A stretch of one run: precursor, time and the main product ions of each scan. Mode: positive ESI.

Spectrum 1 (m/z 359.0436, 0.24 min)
126.9750|75
132.0034|182
146.0187|113
199.9908|333
204.0240|206
226.0054|84
243.0334|53
255.0329|211
257.0497|170
269.0488|1000
270.0516|72
271.0633|52
283.0276|60
287.0578|57
301.0372|369
302.0431|53
315.0548|83
359.0434|626

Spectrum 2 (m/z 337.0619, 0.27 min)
132.0033|527
138.0526|152
146.0191|492
160.0347|125
175.0456|226
178.0088|275
189.0615|65
203.0397|64
203.0769|345
204.0243|705
217.0558|109
221.0509|132
233.0511|252
235.0664|105
247.0668|104
261.0454|121
279.0568|736
337.0621|1000

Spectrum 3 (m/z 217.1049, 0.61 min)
84.9599|60
95.0579|79
95.0866|48
173.0392|151
217.1044|1000

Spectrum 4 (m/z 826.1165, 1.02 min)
175.0340|23
188.0710|311
189.0736|39
205.0969|195
206.0999|25
209.1180|26
249.0650|38
622.0290|1000
623.0282|184
624.0273|36

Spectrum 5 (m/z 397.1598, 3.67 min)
361.1805|32
362.1872|17
397.1594|1000

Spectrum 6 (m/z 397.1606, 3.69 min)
188.9176|17
235.1485|31
361.1865|66
395.2098|22
397.1592|1000

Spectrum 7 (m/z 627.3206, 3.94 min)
479.9878|33
542.0123|45
560.0212|35
569.3169|38
623.0203|44
624.0330|481
625.0358|102
627.3183|1000

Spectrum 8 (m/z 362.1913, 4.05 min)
218.1550|381
362.1947|1000

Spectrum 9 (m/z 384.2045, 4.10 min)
133.0918|42
144.0402|43
177.1154|62
207.0584|52
233.0747|61
381.6949|64
384.2027|1000

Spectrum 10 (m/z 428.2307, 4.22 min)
89.0602|55
133.0853|49
177.1125|30
179.0070|17
233.0755|55
240.1078|17
251.0835|26
403.2041|21
425.2208|59
425.7249|63
426.2296|24
428.2299|1000

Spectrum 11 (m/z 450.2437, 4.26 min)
89.0585|21
133.0855|33
144.0771|12
175.0283|9
177.1140|18
221.1380|16
233.0684|15
240.1138|17
251.0823|14
277.0956|12
350.1797|10
425.7216|19
434.2516|14
436.2647|11
447.2357|83
447.7383|46
448.2334|15
450.2427|1000

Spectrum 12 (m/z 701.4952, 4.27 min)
622.0266|30
644.0100|180
701.4960|1000

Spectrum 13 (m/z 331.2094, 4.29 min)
136.0765|9
159.0694|7
177.0883|7
210.0951|13
212.0990|13
227.0827|14
227.1188|40
228.1191|10
229.1024|8
238.0872|13
240.0898|26
241.0978|18
255.1133|185
256.1173|25
268.0928|7
283.1030|9
329.1948|78
331.2090|1000

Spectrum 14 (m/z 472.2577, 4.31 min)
89.0587|26
107.0715|8
108.0459|9
133.0846|22
144.0778|18
161.0643|7
177.1117|30
218.1008|10
233.0702|8
277.0967|10
288.1892|9
290.2076|26
452.2715|13
469.2500|51
469.7518|62
470.2535|12
472.2567|1000

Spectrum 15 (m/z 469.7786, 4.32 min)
133.0854|1000
177.1119|416
207.0546|593
233.0744|376
277.0988|371
305.1590|362
452.2652|344

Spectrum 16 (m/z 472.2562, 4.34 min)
133.0856|76
144.0759|52
345.0861|66
472.2555|1000

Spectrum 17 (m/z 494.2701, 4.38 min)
89.0593|23
133.0870|31
177.1091|15
205.0904|19
332.2233|44
349.0308|15
350.2301|24
365.1536|22
417.2118|20
453.1837|50
455.1861|62
464.2615|16
491.1602|835
491.2582|53
491.7687|35
492.1641|305
492.2950|75
494.2689|1000

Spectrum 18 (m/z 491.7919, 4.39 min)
103.0386|11
385.0502|15
453.1864|83
454.1897|27
455.1846|35
489.1630|1000
490.1678|238

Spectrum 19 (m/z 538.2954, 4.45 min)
89.0587|24
90.0628|6
111.0427|6
133.0862|38
135.0787|13
166.0895|6
173.0960|7
177.0277|7
177.1102|21
188.1006|7
209.1190|37
210.1240|8
262.1236|6
535.2918|31
535.7953|29
536.2765|10
536.7725|6
538.2964|1000

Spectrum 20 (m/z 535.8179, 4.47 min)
89.0604|573
133.0841|1000
144.0771|680
494.2728|517
523.2772|427
533.1106|635

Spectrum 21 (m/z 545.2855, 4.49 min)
89.0601|127
133.0861|165
155.0918|68
173.1350|85
177.1126|74
269.1990|64
313.2209|59
331.2281|91
348.2265|68
371.1794|53
545.2850|1000

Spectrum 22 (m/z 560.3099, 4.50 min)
89.0601|35
133.0858|28
320.8684|18
347.2265|17
387.2136|30
557.2955|33
557.7986|17
560.3092|1000

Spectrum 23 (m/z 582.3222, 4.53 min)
89.0602|19
133.0870|28
144.0787|19
177.1108|18
221.1339|9
579.3148|33
579.8131|24
580.3162|16
582.3223|1000

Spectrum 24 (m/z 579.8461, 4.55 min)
103.0376|523
124.0790|288
133.0866|1000
144.0773|412
177.1145|285
346.2412|278
355.1159|187
522.2637|420

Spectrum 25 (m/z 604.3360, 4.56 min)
89.0602|17
144.0763|22
166.0914|12
177.1131|19
178.1114|8
299.1372|12
331.1813|9
479.2385|9
601.3307|28
601.8205|15
602.3224|17
604.3347|1000

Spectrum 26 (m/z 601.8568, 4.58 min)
89.0601|617
177.1140|476
255.1126|794
283.1072|244
299.1422|1000
300.1430|325
301.1174|974

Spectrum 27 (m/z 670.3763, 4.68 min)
133.0880|73
622.0371|58
667.3607|76
668.3608|72
670.3754|1000

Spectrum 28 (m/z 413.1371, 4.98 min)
109.1007|33
119.0868|59
142.9384|1000
143.9340|37
144.9328|42
145.1016|34
157.0983|37
171.1166|50
197.1327|127
198.1342|39
213.1631|119
214.1730|42
253.1961|173
254.1971|99
271.2025|54
313.2038|40
352.1823|33

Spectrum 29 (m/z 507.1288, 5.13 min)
261.1121|19
363.1523|16
376.2553|14
435.1743|13
471.1528|77
472.1624|14
473.1534|30
507.1284|1000

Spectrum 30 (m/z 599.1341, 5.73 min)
299.1437|80
563.1608|117
565.1729|52
599.1297|1000

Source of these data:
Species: Homo sapiens
MS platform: maXis
Preparation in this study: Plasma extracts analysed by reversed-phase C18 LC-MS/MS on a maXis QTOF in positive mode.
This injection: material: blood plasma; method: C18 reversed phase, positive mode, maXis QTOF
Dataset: ONR - Human-Plasma - QTOF
